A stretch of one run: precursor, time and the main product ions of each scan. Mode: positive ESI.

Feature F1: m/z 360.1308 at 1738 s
```text
* 342.8004 -> 100
* 343.7816 -> 45
* 303.9197 -> 28
* 190.9589 -> 24
* 210.0918 -> 23
* 319.1385 -> 11
* 329.8310 -> 10
```

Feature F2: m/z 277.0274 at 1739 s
```text
* 216.9314 -> 100
* 259.1601 -> 15
* 216.2499 -> 8
* 204.9943 -> 8
* 199.2287 -> 4
```

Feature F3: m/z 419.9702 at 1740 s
```text
* 313.0773 -> 100
* 302.0394 -> 73
* 392.0142 -> 64
* 402.9852 -> 55
* 400.9867 -> 50
* 274.7894 -> 38
* 360.9849 -> 32
* 401.9068 -> 29
* 340.1174 -> 28
* 226.0554 -> 28
* 418.1588 -> 26
* 359.8760 -> 25
* 148.9730 -> 25
* 166.9671 -> 24
* 107.1293 -> 24
* 341.0960 -> 23
* 314.1119 -> 22
* 383.0190 -> 21
* 400.1247 -> 18
* 239.0338 -> 17
* 374.0548 -> 17
* 126.9915 -> 16
* 393.1523 -> 16
* 336.1980 -> 15
* 384.8968 -> 14
* 358.7311 -> 13
* 322.9885 -> 12
* 327.0532 -> 12
* 303.1099 -> 11
* 404.0032 -> 10
* 383.9513 -> 10
* 375.0320 -> 9
* 293.1098 -> 9
* 354.9768 -> 9
* 353.0028 -> 9
* 373.0628 -> 8
```

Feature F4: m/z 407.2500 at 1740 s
```text
* 360.1036 -> 100
* 361.1555 -> 28
* 362.2100 -> 3
* 405.1452 -> 2
```

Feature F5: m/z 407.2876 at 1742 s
```text
* 360.2225 -> 100
* 361.1643 -> 23
* 362.1363 -> 4
* 388.9121 -> 2
```

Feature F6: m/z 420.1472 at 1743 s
```text
* 313.0205 -> 100
* 392.0255 -> 75
* 402.9413 -> 73
* 301.9841 -> 50
* 360.9945 -> 44
* 401.0121 -> 42
* 418.1711 -> 37
* 148.9892 -> 33
* 359.9992 -> 32
* 166.8928 -> 31
* 401.9223 -> 31
* 226.0465 -> 26
* 400.2982 -> 26
* 341.1087 -> 24
* 340.3009 -> 23
* 127.1238 -> 22
* 239.0929 -> 21
* 314.0726 -> 20
* 107.0765 -> 20
* 292.9928 -> 19
* 393.2403 -> 19
* 385.0177 -> 18
* 374.9048 -> 18
* 383.1159 -> 17
* 374.0499 -> 17
* 372.0875 -> 16
* 326.9397 -> 16
* 336.1740 -> 15
* 383.9457 -> 14
* 366.8678 -> 13
* 403.8830 -> 12
* 227.0171 -> 12
* 372.8940 -> 12
* 352.9419 -> 11
* 358.9281 -> 11
* 191.0045 -> 10
```

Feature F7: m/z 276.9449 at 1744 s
```text
* 216.9635 -> 100
* 199.0158 -> 25
* 218.1324 -> 11
* 259.2794 -> 11
```

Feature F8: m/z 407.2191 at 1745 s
```text
* 360.1176 -> 100
* 361.1858 -> 28
* 362.2527 -> 3
* 388.9907 -> 2
```

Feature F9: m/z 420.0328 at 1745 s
```text
* 313.0184 -> 100
* 402.9328 -> 81
* 302.0327 -> 74
* 401.1609 -> 72
* 391.9941 -> 67
* 360.9621 -> 48
* 418.0989 -> 47
* 166.9552 -> 45
* 274.8397 -> 44
* 400.1801 -> 40
* 226.0803 -> 38
* 401.9518 -> 36
* 149.0524 -> 33
* 359.9018 -> 33
* 383.0157 -> 33
* 341.0907 -> 29
* 374.9857 -> 29
* 127.0961 -> 28
* 239.0520 -> 27
* 393.1577 -> 27
* 374.1607 -> 26
* 107.0821 -> 26
* 314.0257 -> 24
* 340.1504 -> 22
* 191.1005 -> 21
* 404.1515 -> 21
* 336.1714 -> 21
* 293.0215 -> 19
* 359.1561 -> 19
* 384.2087 -> 17
* 372.0190 -> 17
* 303.0150 -> 16
* 327.0374 -> 16
* 226.9906 -> 12
* 372.9571 -> 12
* 352.8307 -> 12
```

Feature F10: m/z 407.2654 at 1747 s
```text
* 360.0864 -> 100
* 361.1828 -> 26
* 362.2173 -> 3
```

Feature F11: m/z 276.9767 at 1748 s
```text
* 217.0050 -> 100
* 148.9693 -> 6
* 258.8835 -> 5
* 234.9619 -> 4
* 214.8737 -> 3
* 260.1979 -> 3
* 198.9924 -> 2
* 129.1494 -> 2
```

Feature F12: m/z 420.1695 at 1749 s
```text
* 403.1054 -> 100
* 400.9497 -> 64
* 312.9742 -> 60
* 274.7338 -> 54
* 302.0497 -> 53
* 402.0511 -> 53
* 360.9958 -> 52
* 392.1238 -> 45
* 400.2727 -> 42
* 418.0942 -> 40
* 374.8268 -> 39
* 167.0039 -> 39
* 360.1296 -> 33
* 226.0510 -> 32
* 382.9331 -> 31
* 239.0649 -> 29
* 148.9099 -> 28
* 107.0495 -> 24
* 384.8639 -> 21
* 327.1231 -> 20
* 341.1194 -> 19
* 393.0258 -> 16
* 292.8870 -> 15
* 359.1567 -> 15
* 372.0629 -> 14
* 376.0260 -> 14
* 336.1681 -> 14
* 382.1955 -> 14
* 301.3675 -> 13
* 314.0189 -> 13
* 372.8513 -> 13
* 284.9908 -> 13
* 190.9450 -> 13
* 373.9347 -> 13
* 227.0834 -> 12
* 404.1031 -> 11
```

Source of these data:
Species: Natronocalculus amylovorans
MS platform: LTQ XL
Study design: Intact polar lipids of halo(alkali)philic archaea from hypersaline lakes were profiled, one run per strain. The design is a survey of lipid composition across species, with no experimental treatment.
Material: archaeal biomass lipid extract
Setting: hypersaline lake isolate
Study: Lipidome of archaea From Hypersaline Lakes2
